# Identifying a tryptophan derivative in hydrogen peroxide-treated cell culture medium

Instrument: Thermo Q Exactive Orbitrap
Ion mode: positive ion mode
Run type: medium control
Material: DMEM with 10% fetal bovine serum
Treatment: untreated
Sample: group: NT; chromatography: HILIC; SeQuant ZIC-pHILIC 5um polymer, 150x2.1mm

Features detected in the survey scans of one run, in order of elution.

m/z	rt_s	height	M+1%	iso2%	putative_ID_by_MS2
171.149	12	1.1e6	6	-
199.180	12	4.2e5	9	-
114.091	16	1.1e6	5	-
128.953	41	6.1e5	-	-
98.072	75	1.1e6	3	-
73.077	75	1.1e6	-	-
101.071	75	7.1e5	2	-
140.082	75	5.7e5	-	-
84.056	75	4.0e5	-	-
112.087	78	5.3e5	3	-
122.071	78	4.2e5	-	-
125.082	78	3.9e5	-	-
234.076	142	7.1e5	5	-
104.071	143	7.7e5	3	-
102.128	143	4.1e5	-	-
213.098	146	6.4e5	-	-
790.557	147	6.2e5	50	7
904.589	151	3.9e5	52	19
788.615	153	3.1e6	-	-
774.600	153	6.1e5	42	-
680.479	153	5.9e5	52	-
720.590	153	5.8e5	48	11
538.518	153	4.8e5	38	-
836.615	153	4.7e5	52	-
724.526	153	4.7e5	45	-
774.636	153	4.6e5	-	-
504.322	154	1.1e6	27	-
814.630	154	4.8e5	50	22
654.330	156	2.8e6	32	8
692.558	156	3.9e5	41	-
760.583	158	1.7e7	47	11	PC 34:1, C42H82NO8P [M+H]+
786.599	158	6.8e6	43	-	PC 36:2, C44H84NO8P [M+H]+
746.604	158	4.3e6	46	11
706.537	158	2.8e6	40	10	PC 30:0, C38H76NO8P [M+H]+
782.568	158	2.4e6	48	-
744.589	158	2.2e6	48	-
734.569	158	1.9e6	49	12
808.583	158	1.9e6	52	-
810.599	158	1.7e6	48	-
772.620	158	1.5e6	47	-
789.618	158	1.4e6	30	-
768.588	158	1.3e6	50	-
746.569	158	1.3e6	42	11
794.603	158	1.3e6	51	-
770.604	158	1.1e6	48	-
806.567	158	9.7e5	49	-
766.573	158	8.5e5	40	-
834.599	158	5.9e5	65	-
437.409	158	5.0e5	27	-
832.583	158	4.0e5	54	-
637.304	158	4.0e5	-	-
371.446	158	3.8e5	22	-
371.314	160	5.4e7	25	2
388.341	160	4.2e7	25	2
732.552	160	9.4e6	40	-
758.568	160	5.1e6	47	-	PC 34:2, C42H80NO8P [M+H]+
366.372	160	4.2e6	22	3
391.283	160	3.3e6	23	-
718.573	160	2.2e6	41	-	PC O-32:1, C40H80NO7P [M+H]+
784.584	160	1.7e6	43	-
704.521	160	1.6e6	43	-	PC 30:1, C38H74NO8P [M+H]+
730.537	160	1.3e6	42	-
440.315	160	9.4e5	26	-
101.060	160	8.9e5	-	-
792.588	160	8.2e5	52	-
716.558	160	6.5e5	42	-
780.552	160	6.2e5	48	-
453.404	160	5.7e5	28	-
718.537	160	5.7e5	41	-
756.552	160	5.5e5	45	-
506.253	160	5.4e5	34	-
772.585	160	5.2e5	48	-
129.055	160	4.2e5	-	-
742.573	160	4.1e5	51	-
364.356	162	1.8e6	24	-
362.341	162	1.8e6	25	-
300.198	162	8.2e5	35	-
425.372	162	7.7e5	29	-
244.190	162	6.6e5	11	-
387.278	162	4.1e5	29	-
338.341	164	1.7e7	22	2
312.325	164	2.6e6	18	-
416.372	164	2.3e6	23	-
354.336	164	1.9e6	23	-	C22H44NO2+
310.309	164	1.7e6	20	-
352.320	164	1.0e6	27	-
350.304	164	9.8e5	22	-
678.505	164	6.7e5	38	-
98.072	164	6.1e5	-	-
336.325	164	5.3e5	31	-
140.082	164	3.9e5	-	-
504.336	164	3.8e5	-	-
174.127	166	1.5e7	11	-
284.294	166	4.9e6	14	-
326.304	166	4.3e6	17	-	C20H40NO2+
393.285	166	2.3e6	20	-
347.247	166	1.0e6	32	-
308.294	166	9.5e5	20	-
703.573	166	9.5e5	42	9
226.180	166	7.9e5	14	-
360.325	166	7.6e5	29	-
434.383	166	7.2e5	27	-
396.310	166	5.5e5	22	-
348.289	166	5.3e5	31	-
369.346	166	5.1e5	22	-
436.398	166	4.8e5	-	-
371.247	167	7.0e5	35	-
376.258	167	5.4e5	21	-
391.340	167	5.1e5	29	-
328.320	169	6.5e6	18	2
259.190	169	1.3e6	15	-
408.367	169	1.2e6	22	-
272.200	169	7.3e5	17	-
270.278	169	7.0e5	21	-
306.278	169	6.8e5	20	14
273.224	169	5.1e5	16	-
279.231	169	5.0e5	16	-
300.289	171	1.3e7	16	2	NAE 16:0, C18H37NO2 [M+H]+
282.278	171	2.5e6	16	-
311.184	171	9.6e5	17	-
280.263	171	6.7e5	16	-
316.136	171	6.2e5	20	-
256.263	171	5.1e5	21	-
404.206	173	2.5e7	22	2	C22H30NO6+
387.179	173	1.7e7	20	2
331.216	173	8.7e6	22	2
149.023	173	2.9e6	6	-
177.054	173	2.4e6	7	-
223.096	173	1.7e6	11	-
267.122	173	1.4e6	15	-
105.070	173	1.2e6	8	-
272.258	173	1.0e6	16	-
430.202	173	5.8e5	23	-
307.216	173	5.1e5	19	-
121.065	173	5.0e5	-	-
508.179	173	4.8e5	27	-
73.077	174	5.1e5	-	-
243.182	176	2.3e6	20	-
432.237	176	1.2e6	25	-
98.072	176	1.1e6	-	-
112.087	176	5.0e5	-	-
384.294	176	4.5e5	-	-
288.104	178	2.0e6	14	4
316.211	178	1.3e6	16	-
256.169	178	4.9e5	-	-
300.159	179	1.2e7	18	1
228.195	179	2.1e6	11	-
331.204	179	1.7e6	15	-
335.211	179	7.3e5	14	-
309.226	179	4.8e5	19	-
295.180	179	4.5e5	21	-
326.253	179	4.0e5	-	-
524.370	182	1.3e6	27	4	LPC 18:0, C26H54NO7P [M+H]+
522.354	182	1.0e6	28	-
199.180	182	6.4e5	9	-
202.122	182	4.2e5	-	-
225.196	184	8.2e6	11	-	Dicyclohexylurea, C13H24N2O [M+H]+
229.136	184	3.1e6	8	2
496.338	184	2.3e6	23	4	LPC 16:0, C24H50NO7P [M+H]+
187.126	184	1.1e6	6	-
258.148	184	4.4e5	17	-
351.155	184	4.3e5	25	-
251.185	186	1.3e6	11	-
284.206	187	6.3e5	-	-
220.046	187	5.7e5	-	-
482.359	187	3.9e5	29	-
213.159	189	4.2e7	12	-	C11H21N2O2+
88.076	189	6.9e5	-	-
222.112	189	4.7e5	-	-
171.149	191	1.3e7	9	-
213.215	191	4.2e5	12	-
244.190	193	4.2e6	10	-	C13H26NO3+
226.180	193	2.8e6	11	-
217.100	193	6.6e5	8	-
432.279	194	4.6e5	19	-
324.082	194	4.5e5	14	-
388.253	195	6.8e5	16	-
221.074	197	3.8e6	8	3
193.143	197	9.4e5	7	-
233.110	197	6.3e5	10	-
344.227	199	2.1e6	13	-
201.123	199	1.2e6	6	-
230.174	201	4.1e5	-	-
300.201	202	1.4e7	12	12
283.174	202	5.4e6	10	1
157.133	202	3.9e6	6	-	C8H17N2O+
159.113	202	2.3e6	4	-
156.138	202	7.1e5	7	32
215.138	202	5.6e5	-	-
274.273	202	4.9e5	16	-
265.164	202	4.7e5	-	-
239.148	204	4.1e7	11	1	C10H23O6+
256.175	204	2.6e7	11	1	C10H22O6 [M+NH4]+
176.074	204	3.7e6	5	-	C7H14NO2S+
180.081	204	1.4e6	-	-
194.117	204	7.1e5	-	-
177.112	204	4.7e5	-	-
275.141	204	4.1e5	-	-
184.060	204	3.9e5	-	-
192.159	208	1.2e6	7	-
73.077	211	5.0e5	-	-
212.148	212	3.9e6	6	1
133.086	212	5.4e5	-	-
195.122	216	2.8e7	9	1
117.102	216	1.0e6	4	-
258.148	216	6.6e5	15	-
114.091	219	1.7e6	4	-
145.097	220	1.7e6	4	-
143.118	220	1.7e6	5	-
162.058	221	1.1e6	-	-	C6H12NO2S+
160.075	225	1.6e6	7	-
166.065	225	4.3e5	-	-
198.052	227	1.2e6	5	-
181.026	228	2.0e6	3	-	C5H10O5P+
151.096	241	7.3e6	6	-
168.123	241	3.2e6	-	-
100.076	241	7.2e5	3	-
89.060	241	4.9e5	3	-
130.086	242	4.2e5	-	-
73.077	252	8.1e5	-	-
98.072	252	7.9e5	-	-
101.071	252	6.0e5	-	-
140.082	252	5.1e5	-	-
300.090	254	3.9e5	-	-
144.982	258	1.4e7	4	46
158.154	258	6.8e5	-	-
299.093	258	5.9e5	11	8
130.966	258	4.5e5	-	-
233.914	259	3.1e6	4	88
237.910	259	5.0e5	4	-
88.076	263	1.7e6	3	-
174.054	263	9.5e5	-	-
159.112	263	7.7e5	-	-
131.081	264	5.8e6	4	-
89.071	267	2.6e6	2	-
123.080	269	2.1e6	-	-
123.031	269	7.8e5	-	-
146.060	269	6.9e5	-	-
79.022	271	8.4e6	-	-
123.030	274	2.8e6	7	-
124.052	276	1.5e6	7	-
119.060	276	5.3e5	10	-
164.081	276	5.2e5	9	-
123.055	277	2.2e8	7	-
123.080	281	1.8e6	-	-
123.080	282	1.8e6	-	-
167.092	283	1.7e7	-	-
123.030	284	2.0e6	-	-
92.037	284	5.7e5	-	-
168.096	287	1.1e6	-	-
148.042	295	7.9e5	-	-
263.095	295	4.6e5	-	-
69.045	295	4.1e5	-	-
170.117	295	3.9e5	7	-
126.066	296	1.2e6	4	-
148.096	301	7.7e5	-	-
130.086	301	6.9e5	4	-
158.154	301	6.9e5	-	-
246.169	305	7.0e5	-	-
128.953	305	4.6e5	-	-
202.180	311	1.7e6	9	-
226.053	311	5.1e5	8	3
134.081	319	6.6e5	3	1
98.072	323	4.7e5	-	-
168.065	330	5.4e5	5	-
232.154	337	1.8e6	9	1	C11H22NO4+
98.072	348	7.9e5	-	-
112.087	348	5.1e5	-	-
268.103	355	3.9e6	-	-
269.100	358	7.7e6	7	7
270.097	358	5.5e6	8	-
134.027	363	1.1e7	4	4	Thiazolidine-4-carboxylic acid, C4H7NO2S [M+H]+
138.034	363	5.3e6	1	4
88.022	363	2.4e6	2	4
91.026	364	1.3e6	-	-
261.224	364	8.4e5	13	-
305.123	365	1.0e7	14	1
220.117	370	1.8e7	10	1
242.099	372	3.6e6	8	1
150.112	372	3.3e6	4	-
137.059	376	3.5e6	4	7
136.062	376	1.9e6	3	7
171.149	376	9.3e5	-	-
138.056	377	2.4e6	3	-
218.138	391	4.8e5	8	-
114.066	393	1.9e6	3	-
166.124	401	5.8e5	-	-
166.124	407	1.7e6	7	-
120.104	409	7.4e5	9	-
149.059	409	5.9e5	8	-
176.155	409	4.7e5	-	-
166.086	410	1.5e8	10	-
171.112	410	1.5e6	7	-	C8H15N2O2+
167.083	410	6.7e5	10	12
107.049	410	6.5e5	7	-
144.081	410	4.5e5	11	-
207.112	410	4.4e5	11	-
120.081	411	6.0e7	9	-
176.113	411	4.3e7	0	-
212.094	411	2.1e7	6	1
129.104	411	1.3e7	-	-
103.054	411	5.1e6	6	-
175.110	411	3.1e6	-	-
118.065	411	1.6e6	5	-
111.081	411	8.3e5	-	-
131.049	411	7.2e5	10	-
128.101	411	6.7e5	-	-
188.068	411	5.0e5	12	-
294.154	411	4.6e5	-	-
166.048	414	9.4e5	17	-
120.105	414	7.9e5	6	-
210.049	415	5.7e5	-	-
98.072	416	3.8e5	-	-
114.055	419	1.5e6	-	-
166.125	419	6.3e5	-	-
115.052	420	1.3e6	-	-
112.051	424	4.5e5	-	-
132.129	431	3.9e5	-	-
139.098	432	2.1e6	4	-
132.074	433	5.8e5	-	-
132.129	433	5.0e5	-	-
132.128	437	6.5e5	13	-
132.074	439	1.3e6	7	-
209.091	441	3.4e6	8	-	C10H12N2O3 [M+H]+
132.074	441	1.5e6	6	-
132.129	441	1.5e6	6	-
134.106	441	3.9e5	8	-
192.065	441	3.9e5	12	-
139.119	443	2.5e7	0	-
138.116	443	8.3e5	-	-
220.094	443	4.6e5	-	-
132.128	444	1.1e6	9	-
132.075	445	1.1e6	-	-
131.047	454	7.1e6	3	-
204.122	454	3.2e6	7	-	C9H18NO4+
130.050	454	9.1e5	-	-
308.040	454	4.9e5	-	-
168.089	454	4.5e5	-	-
85.042	456	6.8e5	3	-
138.043	458	9.1e6	4	-
137.046	458	7.5e6	-	-
270.084	458	3.7e6	8	1
163.073	458	2.9e6	4	-
292.066	458	2.6e6	8	-
291.069	458	2.1e6	-	-
139.040	458	1.0e6	4	-
269.087	460	3.0e6	7	13
132.074	461	8.3e5	-	-
86.111	461	4.2e5	-	-
132.074	462	1.4e6	7	-
86.082	462	5.6e5	-	-
307.043	462	3.8e5	12	14
132.130	465	1.4e6	7	-
69.070	466	7.8e5	3	-
138.122	466	6.7e5	-	-
132.102	467	1.3e8	7	1
86.097	467	4.2e7	0	1
139.119	467	2.5e7	-	-
133.099	467	1.8e7	6	-
92.111	467	9.7e6	-	-
87.100	467	2.6e6	2	-
87.094	469	6.4e6	5	-
118.086	470	7.5e6	3	-
138.116	470	7.7e5	-	-
86.112	470	4.8e5	9	-
86.083	471	5.3e5	7	-
104.053	473	5.4e5	-	-
83.061	475	1.0e6	-	-
151.056	477	1.6e6	-	-
148.060	477	6.2e5	5	-
139.050	480	2.8e6	4	-
102.055	480	4.5e5	-	-
150.026	480	4.0e5	7	-
150.058	481	4.5e7	5	5	Methionine, C5H11NO2S [M+H]+
156.072	481	4.2e7	-	-
133.032	481	9.3e6	4	3
138.048	481	7.5e6	-	-
151.055	481	2.4e6	-	-
104.053	481	2.4e6	2	10
109.064	481	2.0e6	-	-
155.069	481	1.8e6	-	-
158.068	481	1.8e6	-	-
155.075	481	5.2e5	-	-
88.076	486	1.3e7	4	-
205.097	486	9.7e6	10	-
188.070	486	5.6e6	8	-
227.078	486	6.8e5	9	-
156.107	486	4.1e5	-	-
222.097	496	4.6e5	6	-
244.079	498	1.3e6	6	1
204.086	498	1.0e6	-	-
113.048	502	5.1e5	3	-
112.051	502	4.9e5	-	-
245.089	502	4.4e5	10	-
244.092	502	4.0e5	6	11
217.068	510	4.4e5	6	-
234.077	514	1.6e6	-	-
104.071	516	1.7e6	3	-
128.953	516	4.2e5	-	-
129.102	520	1.2e6	4	-
